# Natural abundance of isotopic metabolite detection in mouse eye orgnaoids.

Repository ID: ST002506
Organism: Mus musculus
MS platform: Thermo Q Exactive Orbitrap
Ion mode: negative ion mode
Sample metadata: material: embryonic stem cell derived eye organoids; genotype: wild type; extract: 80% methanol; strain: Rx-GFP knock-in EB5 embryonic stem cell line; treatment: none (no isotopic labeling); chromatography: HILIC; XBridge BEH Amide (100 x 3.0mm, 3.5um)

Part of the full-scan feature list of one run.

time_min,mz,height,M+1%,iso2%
3.23,316.739,1.6e5,-,-
3.23,186.918,1.4e5,-,-
3.23,279.124,1.2e5,-,-
3.23,180.114,1.1e5,-,-
3.23,130.082,1.0e5,-,-
3.23,329.197,8.3e4,-,-
3.26,387.182,7.2e5,23,-
3.26,266.144,6.7e5,-,-
3.26,225.186,6.6e5,-,-
3.26,403.156,4.8e5,-,-
3.26,328.231,4.3e5,30,-
3.26,395.244,3.6e5,-,-
3.26,231.160,3.6e5,-,-
3.26,367.065,2.6e5,-,-
3.26,211.170,2.6e5,-,-
3.26,126.910,2.6e5,-,-
3.26,63.961,2.2e5,-,-
3.26,239.033,1.8e5,-,-
3.26,197.118,1.7e5,-,-
3.26,135.050,1.5e5,-,-
3.26,285.182,1.4e5,-,-
3.26,285.134,1.2e5,-,-
3.26,135.068,1.2e5,-,-
3.26,228.118,1.1e5,-,-
3.26,199.118,1.1e5,-,-
3.26,283.228,1.0e5,-,-
3.26,175.118,1.0e5,-,-
3.26,181.072,8.4e4,-,-
3.29,380.714,5.4e5,-,-
3.29,506.171,4.8e5,-,-
3.29,451.273,4.2e5,-,-
3.29,149.061,4.2e5,-,-
3.29,193.087,3.8e5,-,-
3.29,127.051,3.6e5,-,-
3.29,99.046,2.9e5,-,-
3.29,125.036,2.8e5,-,-
3.29,314.216,2.7e5,-,-
3.29,225.150,2.5e5,-,-
3.29,358.206,2.4e5,-,-
3.29,227.129,2.4e5,-,-
3.29,247.120,2.4e5,-,-
3.29,126.900,2.3e5,-,-
3.29,275.223,2.2e5,-,-
3.29,207.012,1.9e5,-,-
3.29,287.150,1.9e5,-,-
3.29,183.139,1.9e5,-,-
3.29,112.992,1.7e5,-,-
3.29,217.181,1.6e5,-,-
3.29,459.203,1.3e5,-,-
3.29,315.145,1.1e5,-,-
3.29,112.977,1.1e5,-,-
3.29,271.155,8.5e4,-,-
3.29,118.030,8.1e4,-,-
3.29,113.048,7.4e4,-,-
3.31,225.062,6.6e5,-,-
3.31,138.020,6.5e5,-,-
3.31,73.030,4.8e5,-,-
3.31,169.087,4.2e5,-,-
3.31,211.097,3.7e5,-,-
3.31,241.039,2.0e5,-,-
3.31,131.044,1.7e5,-,-
3.31,229.181,1.2e5,-,-
3.34,362.172,7.9e5,15,-
3.34,299.259,7.7e5,23,-
3.34,249.149,6.6e5,-,-
3.34,181.087,2.6e5,-,-
3.34,669.461,2.2e5,-,-
3.34,300.200,2.1e5,29,-
3.34,115.059,2.0e5,-,-
3.34,255.196,1.9e5,-,-
3.34,184.134,8.7e4,-,-
3.34,301.129,8.5e4,-,-
3.34,213.113,8.5e4,-,-
3.34,76.032,5.3e4,-,-
3.37,154.991,5.0e5,-,-
3.37,128.072,2.7e5,-,-
3.37,151.040,2.5e5,-,-
3.37,169.123,2.2e5,-,-
3.37,89.113,1.9e5,-,-
3.37,170.001,1.7e5,-,-
3.37,295.228,1.5e5,-,-
3.37,88.936,1.3e5,-,-
3.37,277.202,1.3e5,-,-
3.37,134.025,1.2e5,-,-
3.37,141.056,1.0e5,-,-
3.37,238.994,8.8e4,-,-
3.37,280.160,5.5e4,-,-
3.40,417.156,8.3e5,26,-
3.40,477.177,6.5e5,24,-
3.40,207.139,5.1e5,-,-
3.40,151.076,2.4e5,-,-
3.40,383.132,2.3e5,-,-
3.40,251.129,2.2e5,-,-
3.40,256.192,1.8e5,-,-
3.40,126.910,1.8e5,-,-
3.40,142.051,1.3e5,-,-
3.40,167.071,1.2e5,-,-
3.40,130.092,1.2e5,-,-
3.40,241.108,1.2e5,-,-
3.40,139.007,1.2e5,-,-
